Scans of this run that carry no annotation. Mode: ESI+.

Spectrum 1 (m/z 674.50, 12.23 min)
-----
464.2888: 23
650.3274: 19
651.3395: 26
653.3321: 100
654.3194: 41
655.3259: 26
661.2604: 35
663.2681: 22
664.3087: 90
665.3209: 36
666.3011: 18
667.3412: 48
668.3693: 23
669.3243: 28
-----

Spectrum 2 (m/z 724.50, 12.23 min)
-----
703.1909: 59
703.3135: 44
704.1953: 45
705.3235: 69
705.3790: 50
706.2899: 62
708.3639: 47
709.2792: 53
710.1614: 44
711.3514: 51
713.2036: 50
713.3912: 69
714.3278: 100
715.3253: 86
-----

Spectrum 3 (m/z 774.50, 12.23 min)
-----
133.0858: 15
731.6807: 100
732.6912: 29
752.2917: 17
757.3765: 21
758.2327: 19
758.3849: 15
759.2145: 18
760.2321: 20
761.4565: 21
764.4487: 15
766.2582: 15
767.4837: 16
770.3423: 20
-----

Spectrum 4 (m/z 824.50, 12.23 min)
-----
133.0878: 22
177.1132: 22
731.6939: 54
777.6978: 100
778.6958: 35
800.4689: 24
806.3312: 25
806.8353: 24
810.1757: 30
813.4661: 45
814.3158: 24
814.4933: 25
822.0262: 26
822.3617: 25
-----

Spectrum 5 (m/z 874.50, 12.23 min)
-----
847.9627: 60
850.9509: 60
853.5187: 65
853.9349: 82
854.9557: 65
855.5374: 56
855.8924: 56
857.3505: 68
858.3483: 69
858.5233: 100
862.8630: 52
866.4413: 59
870.6807: 48
871.5290: 59
-----

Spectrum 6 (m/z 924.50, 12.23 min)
-----
902.5547: 71
902.7492: 89
910.9965: 66
911.1880: 61
911.5703: 71
912.6114: 76
914.0703: 74
915.9886: 69
916.1520: 84
919.5480: 74
919.7598: 62
919.9760: 72
920.1685: 64
920.3934: 100
-----

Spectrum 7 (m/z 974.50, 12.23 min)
-----
951.2084: 62
954.2388: 100
954.5555: 73
955.3969: 62
955.5899: 69
957.5258: 78
958.0794: 69
959.8000: 69
963.0334: 86
964.3906: 73
969.8515: 86
970.5486: 62
971.4010: 62
971.9391: 86
-----

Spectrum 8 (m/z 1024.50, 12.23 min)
-----
657.2400: 59
1001.4860: 74
1005.5471: 94
1006.2910: 55
1007.2865: 63
1009.9519: 100
1013.9501: 85
1014.4384: 99
1016.1316: 61
1019.5885: 57
1020.0269: 63
1020.3598: 61
1020.7578: 71
1021.5559: 70
-----

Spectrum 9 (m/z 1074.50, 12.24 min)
-----
274.0902: 79
366.1372: 100
657.2415: 67
1051.6338: 60
1052.3140: 64
1058.4924: 68
1063.5896: 87
1064.5637: 58
1066.6393: 82
1067.6338: 100
1068.4004: 100
1068.6779: 64
1069.3035: 64
1070.6542: 64
-----

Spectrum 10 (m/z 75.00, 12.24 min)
-----
50.0151: 4
53.0037: 17
53.0405: 9
56.0487: 4
58.0286: 4
59.0501: 100
60.0429: 3
60.0591: 5
60.0819: 8
61.0377: 16
69.0447: 17
70.0651: 8
72.0437: 6
72.0805: 7
-----

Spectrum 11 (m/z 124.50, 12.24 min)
-----
58.0655: 42
59.0500: 34
59.0721: 17
65.0389: 20
72.0817: 18
73.0645: 18
81.0677: 13
91.0542: 12
114.0936: 10
117.0640: 9
118.0877: 100
119.0917: 15
121.0305: 15
122.0981: 15
-----

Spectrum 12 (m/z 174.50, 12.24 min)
-----
69.0693: 47
91.0519: 54
93.0606: 39
116.0543: 45
128.0574: 43
130.0651: 46
133.0658: 51
135.0437: 67
149.0228: 100
151.1228: 39
164.1436: 41
170.0994: 65
171.0982: 54
171.1571: 42
-----

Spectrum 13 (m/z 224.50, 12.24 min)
-----
55.0529: 16
69.0693: 14
81.0692: 14
83.0843: 16
93.0680: 17
107.0844: 13
149.0214: 34
163.1474: 38
180.1744: 57
181.1591: 25
198.1845: 17
205.1581: 16
208.1686: 100
209.1663: 29
-----

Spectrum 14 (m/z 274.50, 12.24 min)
-----
149.0232: 100
150.0272: 13
205.0851: 9
226.1798: 3
257.2292: 10
266.1729: 19
267.1732: 5
-----

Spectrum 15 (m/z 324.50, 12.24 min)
-----
85.0287: 24
227.1159: 9
241.0987: 6
255.1131: 17
255.1583: 11
283.1081: 17
287.1372: 7
297.1219: 7
299.1379: 18
314.2324: 100
315.1357: 30
315.2367: 24
316.1374: 5
319.1141: 5
-----

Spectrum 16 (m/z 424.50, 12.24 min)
-----
112.8953: 39
185.1166: 57
201.1072: 29
207.0328: 32
221.0849: 48
385.1514: 31
401.2224: 57
402.2887: 54
404.2191: 31
409.1930: 57
410.1912: 39
411.1275: 29
411.2031: 37
414.2939: 100
-----

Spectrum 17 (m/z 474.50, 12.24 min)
-----
221.0862: 34
226.1809: 31
244.1935: 36
251.1283: 35
341.0193: 67
359.1647: 35
369.1238: 39
429.0907: 60
430.0924: 45
445.1170: 100
446.1230: 56
457.1868: 53
459.1810: 37
462.1524: 37
-----

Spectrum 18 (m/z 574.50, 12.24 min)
-----
89.0591: 13
133.0856: 32
177.1110: 25
353.2270: 16
355.2593: 28
357.2762: 25
373.2708: 27
551.2595: 100
552.2681: 41
553.2629: 34
555.2521: 16
556.2809: 16
557.2755: 17
568.2565: 17
-----

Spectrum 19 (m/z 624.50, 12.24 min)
-----
133.0835: 22
355.0694: 41
355.2610: 25
385.3098: 27
414.2984: 100
415.3032: 43
432.3085: 55
450.3241: 33
602.3242: 30
605.2942: 23
607.2942: 29
610.1845: 55
611.1824: 47
612.1804: 23
-----

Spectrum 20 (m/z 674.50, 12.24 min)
-----
133.0854: 12
429.0887: 11
464.2861: 14
650.3243: 14
651.3314: 18
653.3226: 60
654.3234: 25
657.2231: 19
661.2515: 16
662.2693: 11
664.3068: 100
665.3023: 42
666.3149: 20
667.3268: 38
-----

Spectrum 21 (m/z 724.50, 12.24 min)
-----
701.3668: 39
702.2697: 92
703.2450: 100
705.2259: 37
706.3107: 43
708.3582: 42
709.1620: 39
709.3471: 43
710.1719: 63
711.3343: 39
712.1630: 40
714.3219: 41
715.3430: 61
721.2117: 78
-----

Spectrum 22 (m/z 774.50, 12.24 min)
-----
633.7676: 14
726.1901: 13
731.6931: 100
732.7119: 28
755.2986: 22
758.2195: 23
759.2153: 24
760.2383: 29
760.7042: 16
762.4337: 16
764.1516: 21
766.2239: 13
768.3182: 13
769.3502: 14
-----

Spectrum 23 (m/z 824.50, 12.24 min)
-----
731.6945: 48
777.7017: 100
778.7097: 22
801.4365: 46
804.3247: 36
805.2971: 20
806.5046: 20
812.8943: 19
813.4226: 26
814.0177: 22
814.3553: 22
814.5218: 31
820.4970: 25
821.5226: 21
-----

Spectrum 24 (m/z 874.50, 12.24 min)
-----
852.9909: 53
853.5270: 56
853.9464: 51
856.3571: 53
857.9686: 53
858.3373: 58
858.5353: 100
858.7569: 90
858.8963: 63
862.2540: 76
864.3437: 71
866.4590: 51
867.3314: 78
872.8677: 49
-----

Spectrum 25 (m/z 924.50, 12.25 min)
-----
902.1580: 64
905.5692: 75
906.9081: 66
907.2114: 64
907.5764: 70
910.5638: 73
911.4209: 78
912.1990: 100
912.5844: 82
912.7836: 64
914.5583: 71
916.7950: 73
918.5845: 69
921.9774: 64
-----

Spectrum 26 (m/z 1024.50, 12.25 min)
-----
366.1433: 63
657.2398: 71
999.4971: 69
1002.6320: 90
1006.1458: 65
1008.0242: 74
1008.5721: 100
1008.8024: 94
1009.6088: 74
1012.2916: 66
1013.6407: 72
1013.9028: 82
1016.6098: 72
1021.5596: 70
-----

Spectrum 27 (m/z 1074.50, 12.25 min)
-----
274.0930: 83
366.1422: 63
657.2455: 87
1050.6180: 69
1051.6656: 61
1057.4845: 74
1057.6692: 76
1058.1829: 57
1058.8318: 61
1060.6681: 83
1062.6471: 89
1063.6520: 100
1067.8645: 68
1069.1876: 57
-----

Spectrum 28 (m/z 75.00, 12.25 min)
-----
53.0024: 16
57.0552: 10
59.0505: 100
60.0533: 6
60.0820: 5
61.0412: 25
65.0373: 13
69.0449: 27
-----

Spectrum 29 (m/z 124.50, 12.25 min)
-----
58.0654: 54
59.0500: 45
59.0727: 24
65.0387: 16
72.0826: 12
73.0660: 14
77.0383: 14
79.0529: 10
84.9619: 14
108.0784: 13
109.0988: 14
114.0926: 10
118.0866: 100
121.0313: 19
-----

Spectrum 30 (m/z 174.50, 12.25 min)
-----
77.0368: 60
92.0512: 41
93.0671: 40
115.0519: 61
116.0525: 39
135.0441: 100
135.1160: 38
142.9919: 49
145.0961: 64
149.0236: 99
152.1400: 40
162.1104: 55
163.0378: 48
170.0949: 57
-----

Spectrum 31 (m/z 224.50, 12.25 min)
-----
55.0541: 18
81.0703: 16
83.0851: 13
93.0708: 12
95.0857: 17
121.1023: 13
149.0228: 24
163.1470: 37
180.1747: 57
181.1583: 29
198.1859: 17
205.1579: 25
208.1704: 100
209.1640: 24
-----

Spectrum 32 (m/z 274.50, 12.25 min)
-----
121.0277: 4
149.0215: 100
150.0232: 9
205.0842: 6
257.2271: 6
266.1690: 13
267.1733: 4
-----

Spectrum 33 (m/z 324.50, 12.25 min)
-----
85.0285: 23
227.1157: 9
241.0934: 6
255.1139: 12
255.1603: 11
269.1278: 6
283.1068: 11
297.1248: 6
299.1387: 10
314.2332: 100
315.1356: 19
315.2376: 21
316.1388: 4
317.1130: 7
-----

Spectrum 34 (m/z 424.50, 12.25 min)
-----
112.8946: 56
149.0217: 42
171.1404: 40
207.0309: 44
251.1798: 41
295.0969: 71
376.1519: 42
399.2471: 44
401.2061: 58
407.2060: 44
411.1369: 39
412.2800: 67
414.2960: 100
415.3073: 47
-----

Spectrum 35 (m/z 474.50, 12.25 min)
-----
147.0656: 32
209.1186: 40
221.0840: 36
226.1838: 42
251.1295: 62
341.0222: 100
342.0254: 29
359.1581: 61
369.1258: 34
429.0891: 93
445.1237: 85
446.1293: 37
457.1965: 50
464.2383: 35
-----

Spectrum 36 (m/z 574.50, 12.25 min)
-----
133.0835: 30
177.1112: 23
221.1396: 19
353.2439: 23
355.2606: 29
356.2672: 17
357.2759: 28
373.2728: 28
389.2626: 27
407.2819: 17
551.2581: 100
552.2625: 47
553.2474: 32
559.2677: 16
-----

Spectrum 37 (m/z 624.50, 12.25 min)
-----
177.1106: 16
355.0656: 22
414.2978: 100
415.3050: 32
432.3106: 54
433.3126: 19
450.3197: 38
605.2831: 20
607.2795: 21
608.3319: 20
610.1805: 48
611.1840: 18
612.1813: 19
621.2648: 28
-----

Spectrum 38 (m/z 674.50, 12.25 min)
-----
429.0902: 9
464.2781: 16
488.2773: 15
651.3409: 12
653.3281: 39
654.3381: 12
657.2286: 12
661.2591: 12
662.2927: 12
664.3120: 100
665.3106: 59
666.3152: 24
667.2302: 11
667.3309: 18
-----

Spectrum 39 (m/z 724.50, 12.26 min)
-----
526.2421: 42
702.2769: 100
703.2120: 76
703.2865: 54
705.2457: 68
706.2485: 47
709.3463: 41
711.2985: 76
713.3727: 46
714.3229: 64
715.3498: 48
717.3566: 85
718.4111: 40
721.2113: 59
-----

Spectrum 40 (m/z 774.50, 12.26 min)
-----
731.6892: 100
732.6890: 15
751.3861: 12
752.8306: 13
755.3096: 12
756.3243: 12
757.3911: 12
758.2265: 18
758.5783: 24
759.2425: 15
760.2423: 14
764.3052: 11
765.4268: 13
770.2891: 16
-----

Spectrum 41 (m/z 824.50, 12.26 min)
-----
133.0850: 20
731.6935: 53
732.6722: 20
777.6978: 100
804.4691: 25
806.5021: 26
807.3307: 25
808.3547: 26
809.3367: 21
810.4194: 21
813.6780: 26
814.5093: 29
821.5383: 24
822.5076: 22
-----

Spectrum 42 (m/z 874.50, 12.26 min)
-----
850.9152: 64
852.4642: 69
853.9210: 90
856.5737: 90
858.5391: 65
858.7283: 70
859.1337: 97
863.3342: 75
865.3654: 100
865.7144: 70
866.5344: 70
866.9808: 83
868.5424: 72
872.5393: 65
-----

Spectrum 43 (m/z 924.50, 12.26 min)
-----
902.3805: 73
904.9683: 76
906.7579: 80
907.5096: 72
909.0254: 77
910.1894: 55
911.3691: 62
911.5716: 64
915.9702: 64
918.4104: 100
920.1807: 88
920.3868: 70
920.7836: 56
921.9053: 74
-----

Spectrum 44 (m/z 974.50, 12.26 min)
-----
951.7867: 63
952.0975: 65
954.0909: 98
954.2224: 73
957.3713: 98
959.6692: 98
959.9480: 100
960.7993: 77
964.2026: 74
964.4105: 63
967.9935: 86
969.6074: 61
970.5984: 86
972.1016: 62
-----

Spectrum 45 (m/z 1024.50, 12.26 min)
-----
1001.2434: 76
1002.1449: 80
1003.1250: 98
1006.6234: 100
1009.4369: 65
1013.4562: 81
1013.6437: 68
1013.8942: 68
1017.9506: 65
1018.2946: 68
1020.1099: 65
1020.4955: 68
1022.3772: 62
1022.6348: 61
-----

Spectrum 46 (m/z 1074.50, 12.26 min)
-----
366.1378: 80
657.2408: 84
1048.3386: 66
1052.0559: 68
1054.9050: 75
1056.7651: 60
1057.6429: 100
1062.6259: 57
1063.5754: 66
1066.5059: 70
1068.6570: 82
1071.8285: 57
1072.4866: 95
1072.9120: 78
-----

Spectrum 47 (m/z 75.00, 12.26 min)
-----
53.0019: 7
53.0377: 5
54.0029: 4
55.0544: 3
56.0507: 4
57.0557: 7
58.8708: 10
59.0502: 100
60.0479: 5
60.0815: 9
61.0405: 20
65.0387: 6
69.0451: 19
73.0641: 10
-----

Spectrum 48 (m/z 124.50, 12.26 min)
-----
58.0648: 54
59.0506: 34
59.0735: 21
65.0397: 17
70.0668: 9
72.0812: 14
73.0662: 16
91.0545: 12
103.0546: 8
107.0702: 8
109.0733: 16
114.0912: 12
118.0862: 100
121.0258: 12
-----

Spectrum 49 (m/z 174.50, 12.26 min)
-----
84.9617: 45
105.0700: 34
107.0525: 30
120.0834: 35
133.0649: 38
135.0451: 50
135.0983: 35
149.0246: 100
156.0876: 40
157.0853: 31
161.0977: 45
162.1183: 45
163.0378: 54
168.0755: 42
-----

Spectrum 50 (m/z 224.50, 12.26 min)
-----
55.0544: 23
69.0700: 19
79.0546: 18
81.0704: 25
83.0862: 17
93.0704: 19
95.0855: 22
149.0252: 19
163.1497: 31
180.1755: 59
181.1626: 30
205.1593: 27
208.1709: 100
209.1696: 27
-----

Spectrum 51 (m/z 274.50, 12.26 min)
-----
121.0290: 5
149.0236: 100
150.0269: 9
205.0902: 6
257.2243: 8
266.1705: 20
267.1761: 3
-----

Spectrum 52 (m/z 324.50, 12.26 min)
-----
85.0277: 28
227.1169: 6
241.0942: 4
255.1106: 12
255.1577: 12
283.1054: 7
287.1382: 5
299.1370: 11
314.2302: 100
315.1339: 14
315.2336: 28
316.1339: 4
316.2365: 7
317.1153: 5
-----

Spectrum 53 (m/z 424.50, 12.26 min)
-----
207.0335: 24
221.0830: 19
321.2499: 20
385.3130: 20
409.1872: 33
411.1508: 22
411.2293: 19
412.2709: 30
413.1334: 40
413.2852: 28
414.2986: 100
415.3019: 44
417.3212: 25
419.2357: 20
-----

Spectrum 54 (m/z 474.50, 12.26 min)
-----
147.0659: 43
221.0872: 37
226.1824: 29
251.1289: 43
295.1046: 28
341.0206: 100
342.0200: 35
359.1654: 56
369.1243: 29
429.0918: 58
445.1249: 67
447.1190: 32
453.2183: 30
457.1904: 45
-----

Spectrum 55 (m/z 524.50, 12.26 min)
-----
147.0662: 22
257.2247: 72
258.2292: 22
266.1720: 23
281.0497: 88
415.0265: 21
501.2262: 21
502.2661: 22
503.1011: 30
505.2331: 20
519.1439: 22
520.1769: 100
521.1741: 44
522.1927: 29
-----

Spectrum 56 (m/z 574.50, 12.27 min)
-----
133.0849: 40
177.1117: 39
353.2445: 26
355.2599: 52
357.2748: 38
371.2550: 26
373.2717: 31
389.2691: 78
407.2749: 21
551.2527: 100
552.2619: 44
553.2501: 46
561.3636: 26
563.2634: 25
-----

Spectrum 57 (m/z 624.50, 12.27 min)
-----
355.0731: 17
385.3136: 12
414.3025: 100
415.3041: 29
432.3148: 63
433.3118: 20
450.3237: 42
605.2858: 16
607.2956: 18
608.3381: 26
610.1859: 29
611.1847: 14
612.1826: 18
621.2639: 23
-----

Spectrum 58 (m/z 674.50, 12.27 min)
-----
464.2887: 6
488.2788: 15
651.3395: 10
653.3325: 24
654.3269: 9
655.3345: 8
656.3389: 6
657.2467: 7
659.2738: 6
661.2804: 8
664.3169: 100
665.3216: 43
666.3168: 23
667.3329: 20
-----

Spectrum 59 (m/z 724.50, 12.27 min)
-----
133.0854: 29
177.1137: 36
702.2671: 100
703.1960: 33
703.2913: 33
704.2495: 53
708.2834: 36
711.1465: 26
714.3161: 62
715.3398: 63
716.3265: 45
718.2219: 31
721.2158: 34
722.2091: 51
-----

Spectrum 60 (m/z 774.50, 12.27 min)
-----
133.0864: 11
633.7488: 12
724.2391: 19
731.6889: 100
753.2961: 10
755.1704: 10
755.3086: 16
758.5780: 11
760.6228: 12
762.1890: 10
762.6349: 13
763.2841: 15
764.1277: 12
770.5053: 16
-----

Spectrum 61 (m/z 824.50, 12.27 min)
-----
133.0864: 22
731.6863: 72
740.2256: 24
777.6860: 100
778.6946: 26
805.4949: 22
806.5016: 22
809.1020: 35
811.8455: 22
814.1700: 26
818.0457: 29
821.3531: 26
822.1706: 22
822.4731: 24
-----

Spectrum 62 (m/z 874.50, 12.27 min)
-----
852.3154: 49
853.5172: 49
854.7003: 51
857.3232: 51
857.5382: 48
858.1417: 60
858.3958: 52
859.4276: 46
860.3685: 57
860.7504: 50
861.9523: 46
866.5150: 54
867.3498: 66
867.5455: 100
-----

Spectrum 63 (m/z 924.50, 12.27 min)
-----
902.5591: 84
902.9792: 91
903.3397: 94
903.4897: 72
905.0735: 76
905.5070: 71
906.9655: 77
907.8464: 87
909.1717: 69
912.5771: 90
913.5187: 100
917.5286: 72
921.3897: 69
922.4396: 72
-----

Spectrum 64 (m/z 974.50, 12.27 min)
-----
945.4359: 73
951.3761: 71
953.8055: 76
954.0854: 100
956.1008: 75
957.7734: 71
959.5072: 86
960.8651: 93
964.7965: 71
965.5760: 79
965.8190: 76
966.5690: 74
969.6028: 81
971.1055: 77
-----

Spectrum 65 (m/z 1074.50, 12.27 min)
-----
366.1445: 49
657.2330: 68
1057.8933: 47
1058.5437: 47
1060.0411: 44
1060.6370: 50
1062.5991: 45
1062.8318: 44
1063.3865: 46
1063.5271: 53
1063.9951: 51
1068.4030: 43
1068.6614: 100
1072.8827: 56
-----

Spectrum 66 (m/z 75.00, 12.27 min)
-----
51.0212: 4
53.0034: 15
53.0382: 6
54.0335: 4
56.0477: 4
59.0486: 100
60.0808: 7
61.0330: 22
65.0381: 3
69.0423: 24
-----

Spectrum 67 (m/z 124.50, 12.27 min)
-----
58.0646: 58
59.0485: 26
59.0720: 14
65.0375: 13
72.0793: 13
91.0529: 12
93.0537: 8
107.0744: 8
109.0098: 7
114.0884: 10
118.0855: 100
119.0864: 7
121.0297: 13
121.0629: 8
-----

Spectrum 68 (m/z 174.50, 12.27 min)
-----
79.0548: 29
84.9596: 41
93.0700: 34
131.0834: 39
133.0657: 28
135.0433: 84
135.1057: 40
145.0973: 29
148.1161: 31
149.0220: 100
152.1446: 34
162.1109: 54
163.0366: 43
170.0933: 58
-----

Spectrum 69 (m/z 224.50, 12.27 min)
-----
55.0552: 19
81.0702: 20
83.0861: 17
93.0719: 17
95.0864: 18
121.1005: 16
149.0247: 35
163.1496: 37
180.1771: 68
181.1637: 23
198.1880: 17
205.1607: 25
208.1718: 100
209.1652: 31
-----

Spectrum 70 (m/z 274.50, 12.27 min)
-----
121.0263: 4
149.0229: 100
150.0267: 12
205.0865: 6
257.2267: 7
258.2250: 4
266.1732: 16
267.1746: 5
-----

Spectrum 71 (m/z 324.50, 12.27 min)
-----
85.0275: 32
227.1177: 8
240.0941: 4
241.0957: 4
255.1120: 14
255.1584: 14
283.1061: 10
287.1338: 6
297.1263: 7
299.1381: 13
314.2319: 100
315.1338: 21
315.2363: 24
317.1171: 4
-----

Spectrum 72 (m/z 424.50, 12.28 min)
-----
149.0225: 14
185.1178: 29
221.0865: 14
295.1065: 16
339.2674: 18
373.2723: 14
407.2898: 13
409.2065: 20
411.1761: 32
412.2892: 24
413.1380: 15
414.2989: 100
415.2451: 14
415.3004: 42
-----

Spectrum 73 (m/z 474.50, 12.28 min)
-----
221.0849: 33
226.1815: 42
251.1276: 42
341.0157: 100
358.1537: 31
359.1599: 68
369.1176: 33
429.0917: 89
430.0941: 48
431.0871: 42
445.1147: 95
446.1169: 32
447.1109: 32
457.1884: 41
-----

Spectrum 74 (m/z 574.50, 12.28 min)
-----
89.0606: 19
133.0858: 33
177.1130: 28
353.2480: 26
355.2623: 27
357.2773: 29
371.2554: 27
373.2754: 29
389.2647: 88
551.2643: 100
552.2549: 31
553.2502: 44
554.2691: 20
564.2764: 18
-----

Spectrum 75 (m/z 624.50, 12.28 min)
-----
339.2637: 9
355.0703: 13
414.3001: 100
415.3035: 37
416.3026: 9
432.3098: 59
433.3134: 17
450.3188: 35
451.3226: 11
590.3323: 12
608.3391: 14
610.1754: 16
611.1813: 13
621.2629: 13
-----

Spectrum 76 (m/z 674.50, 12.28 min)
-----
133.0857: 5
429.0825: 6
464.2848: 7
488.2776: 18
489.2905: 6
651.3258: 7
653.3300: 13
654.3433: 6
662.2930: 6
664.3113: 100
665.3172: 42
666.3073: 22
667.3308: 16
670.2989: 5
-----

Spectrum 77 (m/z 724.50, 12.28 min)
-----
701.3693: 24
702.2628: 100
703.2007: 39
703.2715: 64
704.2479: 50
705.2480: 26
707.3641: 26
708.2709: 30
713.3655: 33
714.3279: 36
715.3441: 39
717.2760: 25
721.2175: 52
722.2131: 31
-----

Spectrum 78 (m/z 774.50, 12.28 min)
-----
133.0841: 15
731.6854: 100
755.3068: 14
755.3821: 18
757.3692: 20
758.2251: 33
758.5530: 27
760.2017: 25
761.2097: 19
762.2262: 17
762.9129: 13
764.3742: 16
768.5101: 17
769.2451: 16
-----

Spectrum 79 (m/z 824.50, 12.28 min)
-----
133.0865: 32
731.6863: 60
777.6915: 100
801.1418: 33
807.3393: 35
808.8353: 36
809.1472: 35
814.1605: 34
814.5194: 34
819.5297: 36
821.0150: 29
821.1656: 29
821.3681: 34
822.4448: 38
-----

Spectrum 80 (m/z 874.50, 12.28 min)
-----
850.5456: 56
853.5931: 88
853.9402: 67
854.2991: 64
855.5998: 69
857.8807: 59
858.5683: 69
861.4315: 62
862.3717: 62
865.5632: 54
867.3430: 73
867.5187: 81
867.7547: 100
871.8867: 59
-----

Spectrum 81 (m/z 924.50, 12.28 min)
-----
902.1740: 93
903.5193: 86
906.2511: 92
906.6879: 80
908.5495: 90
911.2830: 73
911.3810: 100
911.5514: 93
913.5330: 99
915.5812: 87
919.4213: 80
920.5827: 74
920.7679: 80
920.9731: 81
-----

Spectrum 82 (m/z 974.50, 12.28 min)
-----
951.5253: 80
951.6815: 68
954.0794: 92
954.2256: 88
955.3973: 80
957.3846: 72
958.0987: 96
958.8742: 74
959.8076: 63
960.1025: 100
965.4033: 98
965.5339: 67
965.8055: 69
968.7633: 67
-----

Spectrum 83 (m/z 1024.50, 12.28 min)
-----
1002.8723: 75
1007.8495: 78
1008.6250: 82
1009.0912: 64
1010.5901: 71
1011.5318: 100
1012.8536: 78
1013.6431: 87
1016.6275: 76
1019.0421: 71
1019.3503: 63
1019.5239: 69
1020.6127: 69
1020.9158: 69
-----

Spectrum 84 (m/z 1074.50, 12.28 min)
-----
274.0888: 90
366.1403: 76
1051.3872: 64
1053.9126: 68
1056.4325: 88
1057.4497: 100
1057.6628: 82
1058.0084: 62
1059.5001: 72
1059.9563: 66
1061.0450: 62
1062.2947: 90
1068.1674: 77
1068.9399: 71
-----

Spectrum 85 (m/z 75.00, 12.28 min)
-----
51.0212: 4
53.0006: 10
56.0466: 5
58.0288: 5
58.0663: 6
59.0482: 100
60.0502: 12
60.0792: 5
61.0280: 16
61.0391: 3
69.0419: 16
-----

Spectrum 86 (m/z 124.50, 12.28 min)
-----
58.0652: 76
59.0486: 36
59.0722: 18
65.0396: 18
70.0644: 10
72.0805: 17
73.0624: 11
91.0529: 14
109.0116: 12
114.0917: 10
118.0859: 100
119.0911: 12
121.0270: 24
122.0934: 11
-----

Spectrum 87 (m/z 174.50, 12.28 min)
-----
55.0548: 47
73.0646: 36
77.0392: 45
84.9614: 46
105.0684: 38
117.0708: 37
133.0641: 43
135.0454: 100
149.0248: 89
153.0739: 52
159.0938: 42
163.0432: 72
164.1408: 38
170.0980: 37
-----

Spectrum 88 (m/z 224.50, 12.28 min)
-----
55.0550: 19
69.0691: 16
81.0695: 16
83.0863: 20
95.0863: 17
121.1006: 17
149.0224: 34
163.1478: 33
180.1745: 52
181.1674: 18
198.1850: 21
205.1567: 24
208.1683: 100
209.1667: 32
-----

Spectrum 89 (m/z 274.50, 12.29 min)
-----
121.0280: 4
149.0223: 100
150.0246: 15
205.0845: 7
254.2410: 3
266.1714: 8
267.1766: 3
-----

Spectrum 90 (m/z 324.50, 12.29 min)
-----
85.0274: 28
227.1189: 6
255.1163: 7
255.1585: 13
283.1095: 8
287.1400: 13
297.1242: 5
299.1437: 12
301.1251: 7
314.2331: 100
315.1375: 15
315.2379: 26
316.2420: 7
317.1183: 5
-----

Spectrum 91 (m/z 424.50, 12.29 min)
-----
133.0991: 8
159.1183: 10
207.0351: 9
221.0829: 11
321.2590: 10
339.2705: 17
409.1919: 16
409.2894: 10
412.2747: 10
413.1325: 13
414.1210: 9
414.2986: 100
415.3060: 39
419.2443: 9
-----

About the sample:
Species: Homo sapiens
Instrument: TripleTOF 5600+
Study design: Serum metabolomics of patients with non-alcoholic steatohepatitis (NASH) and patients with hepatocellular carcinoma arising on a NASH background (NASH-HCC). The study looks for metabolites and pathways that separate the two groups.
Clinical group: NASH without carcinoma
Material: serum
Method: SWATH positive mode
Dataset: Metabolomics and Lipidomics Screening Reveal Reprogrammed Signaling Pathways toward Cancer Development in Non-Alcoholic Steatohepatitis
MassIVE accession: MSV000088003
